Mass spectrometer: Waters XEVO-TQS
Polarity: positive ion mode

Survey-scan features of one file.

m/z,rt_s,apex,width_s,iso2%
430.009,85,7.0e6,41,-
331.555,89,1.2e7,89,-
571.027,89,8.2e6,95,-
408.309,89,8.1e6,19,-
408.053,89,7.4e6,25,-
571.411,95,8.1e6,73,-
363.114,95,7.4e6,25,-
363.179,98,1.1e7,44,-
389.489,98,8.0e6,123,-
335.012,98,7.9e6,22,-
542.670,98,7.6e6,51,-
760.107,101,7.2e6,25,-
513.673,104,8.9e6,54,-
363.050,104,7.8e6,82,-
335.268,104,7.6e6,57,-
408.245,108,9.6e6,70,-
686.691,108,7.3e6,25,-
363.371,108,7.1e6,41,-
759.659,111,8.6e6,47,-
389.425,111,8.5e6,66,-
335.140,111,8.2e6,41,-
268.626,111,7.7e6,38,-
335.204,114,7.7e6,104,-
685.539,117,8.7e6,57,-
363.114,117,8.1e6,25,-
335.332,120,7.3e6,22,-
90.839,123,7.6e6,32,-
569.875,127,7.9e6,25,-
90.903,130,6.9e6,25,-
686.243,133,7.0e6,19,-
430.457,146,6.8e6,38,-
429.881,149,7.6e6,35,-
571.347,149,7.1e6,60,-
305.692,149,6.7e6,25,-
513.673,155,1.0e7,35,-
362.986,155,7.6e6,79,-
759.723,155,7.4e6,76,-
325.857,158,7.3e6,92,-
665.760,158,7.2e6,38,-
685.347,158,7.0e6,22,-
751.082,158,6.8e6,76,-
757.483,161,8.3e6,63,-
571.091,161,6.9e6,28,-
759.595,165,7.8e6,22,-
798.703,165,7.7e6,35,-
335.140,165,7.2e6,25,-
584.405,168,7.3e6,38,-
751.146,177,8.3e6,54,-
798.895,177,7.5e6,38,-
750.890,177,7.2e6,47,-
758.443,180,8.0e6,16,-
750.954,180,6.8e6,66,-
751.018,183,8.5e6,209,-
758.379,183,7.0e6,19,-
684.514,183,6.7e6,57,-
798.255,183,6.7e6,19,-
430.201,187,7.3e6,41,-
363.114,193,7.2e6,41,-
446.013,193,6.7e6,47,-
758.571,196,7.9e6,44,-
331.555,196,6.8e6,79,-
485.700,206,7.5e6,104,-
445.949,209,8.1e6,54,-
542.542,212,9.1e6,13,-
335.204,212,6.9e6,35,-
123.875,225,6.8e6,54,-
684.706,225,6.7e6,60,-
798.383,228,7.2e6,41,-
388.912,228,7.1e6,54,-
754.346,231,7.1e6,44,-
388.848,231,7.1e6,44,-
759.339,231,6.7e6,51,-
540.302,234,7.5e6,57,-
578.580,234,7.1e6,76,-
542.414,237,7.4e6,28,-
540.238,237,6.7e6,25,-
570.835,240,8.2e6,32,-
584.341,240,7.4e6,44,-
388.784,240,6.7e6,28,-
180.919,244,2.1e7,196,-
181.047,247,2.1e7,212,-
754.282,247,7.2e6,44,-
750.762,247,7.1e6,41,-
362.922,247,7.0e6,44,-
139.945,250,3.9e7,196,-
139.881,250,3.8e7,85,-
180.535,250,8.4e6,111,-
584.149,250,8.0e6,32,-
445.885,250,7.3e6,54,-
684.450,250,7.2e6,32,-
139.753,253,3.8e7,92,-
140.201,253,3.7e7,187,-
139.689,253,3.3e7,89,-
139.625,253,2.9e7,89,-
181.367,253,1.1e7,92,-
140.009,256,4.3e7,104,-
140.265,256,3.0e7,89,-
139.561,256,2.4e7,89,-
180.855,256,2.1e7,196,-
180.791,256,1.9e7,187,-
